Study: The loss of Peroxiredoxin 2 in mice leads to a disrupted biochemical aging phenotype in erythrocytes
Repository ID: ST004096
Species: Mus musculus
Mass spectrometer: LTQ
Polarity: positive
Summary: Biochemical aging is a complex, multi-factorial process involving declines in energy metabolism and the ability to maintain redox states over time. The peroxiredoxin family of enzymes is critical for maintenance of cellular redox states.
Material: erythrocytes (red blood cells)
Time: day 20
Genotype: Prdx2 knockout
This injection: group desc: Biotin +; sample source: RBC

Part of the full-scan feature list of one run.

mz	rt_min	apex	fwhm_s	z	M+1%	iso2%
671.8	5.76	1.5e4	2	-	-	-
288.1	5.76	1.4e4	11	-	-	-
444.2	5.76	1.4e4	4	-	-	-
714.4	5.76	1.2e4	3	-	-	-
535.8	5.76	1.2e4	2	-	-	-
479.1	5.76	1.2e4	4	-	-	-
775.6	5.76	1.1e4	3	-	-	-
116.2	5.76	1.1e4	10	-	-	-
624.0	5.76	1.0e4	5	-	-	-
686.2	5.76	9.4e3	4	-	-	-
816.5	5.77	5.6e4	5	-	-	-
781.6	5.77	5.5e4	2	-	-	-
842.6	5.77	4.3e4	4	-	-	-
796.5	5.77	4.2e4	7	1	72	-
798.5	5.77	4.1e4	7	1	70	-
364.2	5.77	2.9e4	2	-	-	-
850.4	5.77	2.7e4	4	-	-	-
814.6	5.77	2.7e4	3	-	-	-
791.4	5.77	2.7e4	2	-	-	-
320.3	5.77	2.3e4	6	-	-	-
365.3	5.77	1.7e4	6	-	-	-
322.4	5.77	1.7e4	5	-	-	-
296.3	5.77	1.7e4	2	-	-	-
291.3	5.77	9.6e3	3	-	-	-
386.1	5.78	4.0e4	3	-	-	-
177.0	5.78	3.9e4	29	-	-	-
830.5	5.78	3.6e4	6	-	-	-
133.1	5.78	2.8e4	15	-	-	-
776.6	5.78	2.8e4	2	1	50	-
349.3	5.78	2.5e4	4	-	-	-
587.4	5.78	1.9e4	2	-	-	-
341.4	5.78	1.7e4	4	-	-	-
634.6	5.78	1.7e4	2	-	-	-
508.3	5.78	1.4e4	4	-	-	-
214.2	5.78	1.4e4	6	-	-	-
895.7	5.78	9.9e3	4	-	-	-
439.3	5.78	6.9e4	2	-	-	-
842.0	5.78	6.6e4	5	-	-	-
445.4	5.78	4.4e4	2	-	-	-
369.4	5.78	3.3e4	8	-	-	-
732.5	5.78	3.2e4	2	-	-	-
872.3	5.78	3.0e4	6	-	-	-
846.2	5.78	3.0e4	3	-	-	-
423.0	5.78	2.9e4	2	-	-	-
706.1	5.78	2.1e4	3	-	-	-
155.1	5.78	2.1e4	25	-	-	-
274.1	5.78	2.0e4	4	-	-	-
681.3	5.78	1.9e4	4	-	-	-
566.4	5.78	1.8e4	4	-	-	-
586.2	5.78	1.6e4	4	-	-	-
903.9	5.78	1.4e4	9	-	-	-
685.1	5.78	1.4e4	6	-	-	-
648.4	5.78	1.3e4	3	-	-	-
544.5	5.78	1.0e4	3	-	-	-
497.3	5.78	1.0e4	6	-	-	-
652.6	5.78	9.5e3	3	-	-	-
678.4	5.79	7.1e4	2	1	39	-
822.6	5.79	3.0e4	7	-	-	-
844.5	5.79	2.6e4	7	-	-	-
414.3	5.79	2.1e4	3	-	-	-
434.3	5.79	1.6e4	3	-	-	-
851.5	5.79	1.5e4	7	-	-	-
162.0	5.79	1.3e4	18	-	-	-
248.2	5.79	1.3e4	6	-	-	-
405.6	5.79	1.2e4	6	-	-	-
880.6	5.79	9.4e3	8	-	-	-
526.0	5.79	6.9e4	3	-	-	-
344.2	5.79	4.7e4	4	-	-	-
336.5	5.79	2.9e4	4	-	-	-
856.4	5.79	2.3e4	2	-	-	-
904.5	5.79	2.0e4	2	1	60	-
845.0	5.79	1.8e4	9	-	-	-
137.2	5.79	1.5e4	12	-	-	-
825.8	5.80	5.9e4	4	-	-	-
467.3	5.80	5.9e4	2	1	33	-
453.7	5.80	4.2e4	5	-	-	-
828.2	5.80	3.4e4	6	-	-	-
215.2	5.80	2.9e4	2	-	-	-
806.5	5.80	2.8e4	9	-	-	-
873.7	5.80	2.7e4	2	1	53	-
350.3	5.80	1.3e4	10	-	-	-
499.4	5.80	1.1e4	5	-	-	-
656.4	5.80	1.1e4	3	-	-	-
538.5	5.80	1.0e4	4	-	-	-
149.0	5.81	6.2e4	13	-	-	-
831.8	5.81	5.9e4	4	-	-	-
585.2	5.81	2.2e4	5	-	-	-
298.3	5.81	2.1e4	4	-	-	-
753.8	5.81	2.0e4	3	-	-	-
876.5	5.81	2.0e4	4	-	-	-
533.4	5.81	1.9e4	12	-	-	-
566.9	5.81	1.4e4	2	-	-	-
531.5	5.81	1.4e4	4	-	-	-
552.1	5.81	1.2e4	4	-	-	-
867.8	5.81	5.3e4	2	-	-	-
869.6	5.81	5.1e4	6	-	-	-
871.2	5.81	3.8e4	4	-	-	-
682.1	5.81	2.7e4	1	-	-	-
859.5	5.81	2.0e4	5	-	-	-
857.0	5.81	1.8e4	3	-	-	-
363.3	5.81	1.7e4	15	-	-	-
879.5	5.81	1.2e4	4	-	-	-
733.8	5.81	1.2e4	3	-	-	-
588.3	5.81	1.1e4	2	-	-	-
156.2	5.81	1.0e4	4	-	-	-
205.1	5.82	6.2e4	32	-	-	-
852.3	5.82	1.8e4	8	-	-	-
889.5	5.82	1.7e4	4	-	-	-
638.3	5.82	1.0e4	3	-	-	-
435.5	5.83	4.0e4	11	-	-	-
854.3	5.83	2.8e4	4	-	-	-
532.3	5.83	2.2e4	3	-	-	-
672.2	5.83	2.1e4	4	-	-	-
331.6	5.83	1.6e4	2	-	-	-
912.4	5.83	1.5e4	6	-	-	-
647.5	5.83	1.0e4	3	-	-	-
591.3	5.83	9.3e3	3	-	-	-
208.2	5.84	5.8e4	9	-	-	-
853.4	5.84	3.0e4	4	-	-	-
239.2	5.84	2.1e4	12	-	-	-
609.6	5.84	1.4e4	7	-	-	-
263.2	5.84	1.1e4	9	-	-	-
289.2	5.84	1.1e4	6	-	-	-
567.4	5.84	1.0e4	7	-	-	-
896.5	5.84	9.6e3	3	-	-	-
830.1	5.84	4.5e4	3	-	-	-
867.5	5.84	4.1e4	7	-	-	-
870.2	5.84	3.8e4	6	-	-	-
805.7	5.84	3.2e4	5	-	-	-
874.3	5.84	2.4e4	5	1	47	-
889.0	5.84	1.6e4	2	-	-	-
326.4	5.84	1.6e4	15	-	-	-
496.5	5.84	1.2e4	4	-	-	-
706.6	5.84	1.1e4	3	-	-	-
571.6	5.84	1.0e4	4	-	-	-
598.5	5.85	1.9e4	3	-	-	-
311.8	5.85	1.8e4	1	-	-	-
379.4	5.85	1.7e4	5	-	-	-
260.1	5.85	1.3e4	9	-	-	-
250.1	5.85	1.1e4	8	-	-	-
462.3	5.85	1.0e4	4	-	-	-
868.2	5.86	8.0e4	2	-	-	-
375.3	5.86	4.0e4	4	-	-	-
376.2	5.86	2.8e4	7	-	-	-
232.1	5.86	2.4e4	8	-	-	-
645.5	5.86	2.2e4	2	-	-	-
313.2	5.86	2.1e4	3	-	-	-
358.1	5.86	1.8e4	6	-	-	-
365.5	5.86	1.7e4	3	-	-	-
327.4	5.86	1.7e4	4	-	-	-
424.2	5.86	1.7e4	8	-	-	-
845.4	5.86	1.6e4	8	-	-	-
517.4	5.86	1.3e4	3	-	-	-
512.4	5.86	1.2e4	2	-	-	-
687.7	5.86	1.2e4	5	-	-	-
347.5	5.86	1.1e4	8	-	-	-
897.6	5.86	4.6e4	4	1	61	-
623.6	5.86	4.5e4	4	-	-	-
374.0	5.86	3.7e4	2	-	-	-
554.3	5.86	2.6e4	4	-	-	-
848.1	5.86	2.4e4	8	-	-	-
276.0	5.86	2.0e4	3	-	-	-
608.1	5.86	1.4e4	4	-	-	-
335.3	5.86	1.4e4	7	-	-	-
288.3	5.86	1.3e4	4	-	-	-
296.3	5.86	1.2e4	4	-	-	-
878.2	5.86	1.0e4	5	-	-	-
898.1	5.87	4.6e4	5	-	-	-
584.2	5.87	3.6e4	6	-	-	-
604.4	5.87	3.4e4	3	-	-	-
902.5	5.87	2.6e4	4	-	-	-
866.8	5.87	2.4e4	3	-	-	-
337.2	5.87	2.4e4	11	-	-	-
191.2	5.87	2.3e4	2	-	-	-
372.3	5.87	2.3e4	7	-	-	-
816.4	5.87	2.2e4	5	-	-	-
848.5	5.87	2.0e4	6	1	84	-
306.4	5.87	1.9e4	5	-	-	-
295.2	5.87	1.9e4	4	-	-	-
561.3	5.87	1.8e4	1	-	-	-
600.5	5.87	1.5e4	4	-	-	-
673.2	5.87	1.4e4	6	-	-	-
244.2	5.87	1.2e4	12	-	-	-
520.4	5.87	1.0e4	6	-	-	-
441.4	5.88	4.1e4	3	-	-	-
900.2	5.88	3.6e4	4	1	44	-
477.9	5.88	3.2e4	3	-	-	-
601.5	5.88	3.0e4	4	-	-	-
345.3	5.88	2.9e4	4	-	-	-
882.4	5.88	2.7e4	3	-	-	-
888.1	5.88	2.4e4	7	-	-	-
558.2	5.88	2.4e4	4	-	-	-
470.0	5.88	2.3e4	3	-	-	-
586.1	5.88	1.8e4	3	-	-	-
732.4	5.88	1.8e4	3	-	-	-
854.6	5.88	1.6e4	4	-	-	-
236.1	5.88	1.6e4	8	-	-	-
314.2	5.88	1.4e4	7	-	-	-
893.8	5.88	1.4e4	3	-	-	-
342.3	5.88	1.3e4	5	-	-	-
309.2	5.88	1.2e4	9	-	-	-
222.1	5.88	1.2e4	13	-	-	-
658.3	5.88	1.0e4	5	-	-	-
868.6	5.88	5.7e4	3	-	-	-
926.6	5.88	3.9e4	5	1	47	-
877.5	5.88	2.5e4	5	-	-	-
466.2	5.88	2.4e4	6	-	-	-
303.4	5.88	2.3e4	6	-	-	-
471.4	5.88	2.2e4	4	-	-	-
190.1	5.88	2.0e4	10	-	-	-
855.4	5.88	2.0e4	1	-	-	-
851.8	5.88	1.9e4	6	-	-	-
683.2	5.88	1.7e4	3	-	-	-
381.3	5.88	1.7e4	7	-	-	-
793.4	5.88	1.6e4	4	-	-	-
294.0	5.88	1.5e4	4	-	-	-
315.1	5.88	1.4e4	5	-	-	-
264.2	5.88	1.4e4	7	-	-	-
319.3	5.88	1.4e4	5	-	-	-
277.2	5.88	1.3e4	3	-	-	-
282.1	5.88	1.2e4	3	-	-	-
790.5	5.89	6.6e4	5	1	52	-
769.4	5.89	5.2e4	5	-	-	-
510.2	5.89	4.5e4	3	1	34	-
182.1	5.89	3.0e4	8	-	-	-
927.1	5.89	3.0e4	4	-	-	-
497.5	5.89	3.0e4	2	-	-	-
535.4	5.89	2.7e4	5	-	-	-
194.3	5.89	2.3e4	4	-	-	-
255.2	5.89	2.1e4	5	-	-	-
605.1	5.89	2.0e4	5	-	-	-
400.4	5.89	1.9e4	6	-	-	-
281.1	5.89	1.6e4	8	-	-	-
386.2	5.89	1.5e4	4	-	-	-
569.3	5.89	1.4e4	3	-	-	-
718.7	5.89	1.1e4	7	-	-	-
422.1	5.90	7.2e4	3	1	42	-
204.2	5.90	6.4e4	17	-	-	-
503.5	5.90	5.2e4	4	1	41	-
404.3	5.90	3.9e4	3	-	-	-
860.5	5.90	3.4e4	2	-	-	-
744.3	5.90	2.5e4	4	-	-	-
504.3	5.90	2.2e4	4	-	-	-
463.6	5.90	2.1e4	4	-	-	-
891.7	5.90	1.9e4	1	-	-	-
318.2	5.90	1.9e4	7	-	-	-
536.3	5.90	1.8e4	4	-	-	-
688.2	5.90	1.7e4	4	-	-	-
518.4	5.90	1.5e4	4	-	-	-
541.4	5.90	1.4e4	2	-	-	-
366.1	5.90	1.2e4	4	-	-	-
221.1	5.90	1.2e4	5	-	-	-
405.2	5.90	7.8e4	3	-	-	-
818.7	5.90	6.5e4	3	-	-	-
823.5	5.90	6.0e4	3	-	-	-
831.1	5.90	5.1e4	2	-	-	-
770.5	5.90	4.6e4	4	-	-	-
826.7	5.90	4.5e4	2	1	49	-
822.4	5.90	4.3e4	7	-	-	-
436.1	5.90	3.5e4	5	1	44	-
515.7	5.90	3.2e4	3	-	-	-
513.4	5.90	3.0e4	3	1	33	-
903.1	5.90	2.6e4	3	-	-	-
310.3	5.90	2.4e4	4	-	-	-
929.1	5.90	2.4e4	2	-	-	-
524.9	5.90	2.3e4	3	-	-	-
859.5	5.90	2.3e4	5	-	-	-
846.5	5.90	2.1e4	3	-	-	-
520.8	5.90	2.1e4	2	-	-	-
606.5	5.90	2.1e4	2	-	-	-
403.3	5.90	2.1e4	9	-	-	-
675.4	5.90	1.9e4	4	-	-	-
633.4	5.90	1.8e4	3	-	-	-
267.3	5.90	1.6e4	9	-	-	-
469.4	5.90	1.5e4	8	-	-	-
713.4	5.90	1.5e4	3	-	-	-
254.2	5.90	1.4e4	9	-	-	-
334.3	5.90	1.3e4	6	-	-	-
886.4	5.90	1.3e4	3	-	-	-
716.5	5.90	1.3e4	2	-	-	-
320.5	5.90	1.2e4	3	-	-	-
522.3	5.90	1.2e4	3	-	-	-
243.3	5.90	1.1e4	5	-	-	-
611.1	5.90	1.0e4	7	-	-	-
794.5	5.91	4.0e4	4	-	-	-
520.0	5.91	3.7e4	3	-	-	-
464.1	5.91	3.5e4	2	1	46	-
434.6	5.91	2.7e4	7	-	-	-
792.5	5.91	2.6e4	5	-	-	-
299.3	5.91	2.5e4	10	-	-	-
421.4	5.91	2.3e4	5	-	-	-
170.1	5.91	2.1e4	7	-	-	-
956.5	5.91	1.6e4	6	1	78	-
748.1	5.91	1.6e4	3	-	-	-
890.3	5.91	1.5e4	6	-	-	-
373.4	5.91	1.4e4	3	-	-	-
506.5	5.91	1.1e4	4	-	-	-
624.1	5.92	4.1e4	2	-	-	-
914.3	5.92	3.9e4	4	-	-	-
383.4	5.92	3.6e4	8	-	-	-
189.2	5.92	3.5e4	13	-	-	-
777.2	5.92	3.4e4	4	-	-	-
371.3	5.92	3.1e4	2	-	-	-
148.4	5.92	2.8e4	4	-	-	-
776.5	5.92	2.6e4	3	-	-	-
625.7	5.92	2.5e4	7	-	-	-
822.8	5.92	2.4e4	5	-	-	-
777.8	5.92	2.3e4	2	-	-	-
481.3	5.92	1.7e4	4	-	-	-
379.1	5.92	1.7e4	3	-	-	-
879.8	5.92	1.6e4	4	-	-	-
158.2	5.92	1.5e4	10	-	-	-
242.2	5.92	1.5e4	16	-	-	-
749.2	5.92	1.4e4	4	-	-	-
861.7	5.92	1.2e4	5	-	-	-
871.1	5.92	1.2e4	2	-	-	-
478.9	5.92	1.2e4	6	-	-	-
720.4	5.92	1.0e4	7	-	-	-
702.6	5.92	9.6e3	4	-	-	-
387.3	5.92	4.5e4	2	-	-	-
771.6	5.92	3.2e4	5	-	-	-
475.4	5.92	3.0e4	5	-	-	-
876.6	5.92	2.6e4	6	-	-	-
240.2	5.92	2.3e4	4	-	-	-
775.6	5.92	2.0e4	5	-	-	-
193.2	5.92	1.9e4	4	-	-	-
311.4	5.92	1.7e4	3	-	-	-
331.2	5.92	1.6e4	2	-	-	-
612.1	5.92	1.5e4	3	-	-	-
568.5	5.92	1.3e4	3	-	-	-
674.4	5.92	1.3e4	4	-	-	-
637.8	5.92	1.3e4	5	-	-	-
543.6	5.92	1.2e4	4	-	-	-
904.7	5.92	1.2e4	7	-	-	-
905.8	5.92	1.1e4	2	-	-	-
672.1	5.92	1.1e4	2	-	-	-
663.3	5.92	1.0e4	6	-	-	-
909.7	5.92	1.0e4	5	-	-	-
501.8	5.92	1.0e4	4	-	-	-
721.6	5.92	9.3e3	4	-	-	-
643.3	5.93	3.5e4	2	1	64	-
308.2	5.93	2.7e4	2	-	-	-
476.3	5.93	2.6e4	2	-	-	-
336.6	5.93	2.3e4	8	-	-	-
275.1	5.93	1.9e4	4	-	-	-
920.3	5.93	1.9e4	4	-	-	-
163.1	5.93	1.7e4	14	-	-	-
634.4	5.93	1.6e4	2	-	-	-
591.4	5.93	1.5e4	5	-	-	-
289.2	5.93	1.4e4	2	-	-	-
219.1	5.93	1.4e4	4	-	-	-
467.8	5.93	1.1e4	3	-	-	-
274.2	5.93	1.1e4	4	-	-	-
380.2	5.93	1.1e4	4	-	-	-
431.3	5.94	6.4e4	2	1	34	-
428.1	5.94	5.3e4	1	-	-	-
824.6	5.94	5.0e4	8	-	-	-
548.0	5.94	4.7e4	2	1	44	-
546.0	5.94	3.4e4	4	-	-	-
445.4	5.94	3.4e4	2	1	40	-
104.2	5.94	3.3e4	4	-	-	-
839.5	5.94	2.8e4	3	-	-	-
315.4	5.94	2.2e4	4	-	-	-
425.3	5.94	2.2e4	3	-	-	-
758.9	5.94	2.0e4	4	-	-	-
256.2	5.94	2.0e4	4	-	-	-
442.3	5.94	2.0e4	6	-	-	-
286.2	5.94	1.8e4	4	-	-	-
705.4	5.94	1.7e4	5	-	-	-
341.3	5.94	1.5e4	5	-	-	-
940.8	5.94	1.5e4	2	-	-	-
305.2	5.94	1.5e4	4	-	-	-
430.2	5.94	1.4e4	7	-	-	-
250.3	5.94	1.4e4	4	-	-	-
457.2	5.94	1.4e4	4	-	-	-
460.2	5.94	1.3e4	4	-	-	-
132.2	5.94	1.3e4	3	-	-	-
287.2	5.94	1.3e4	6	-	-	-
253.2	5.94	1.2e4	3	-	-	-
365.1	5.94	1.1e4	3	-	-	-
899.5	5.94	1.1e4	3	-	-	-
724.8	5.94	1.1e4	5	-	-	-
322.4	5.94	1.1e4	4	-	-	-
746.5	5.94	9.8e3	3	-	-	-
433.4	5.94	5.8e4	3	-	-	-
820.5	5.94	5.7e4	5	1	65	-
821.3	5.94	5.1e4	6	-	-	-
547.2	5.94	5.0e4	4	-	-	-
835.3	5.94	4.8e4	2	-	-	-
427.2	5.94	4.8e4	2	-	-	-
410.9	5.94	4.2e4	3	-	-	-
842.6	5.94	3.4e4	2	-	-	-
447.3	5.94	3.1e4	3	-	-	-
896.6	5.94	2.7e4	4	-	-	-
817.6	5.94	2.7e4	2	-	-	-
827.9	5.94	2.6e4	5	-	-	-
858.5	5.94	2.5e4	8	-	-	-
854.0	5.94	2.5e4	4	-	-	-
856.4	5.94	2.2e4	4	-	-	-
321.3	5.94	2.0e4	3	-	-	-
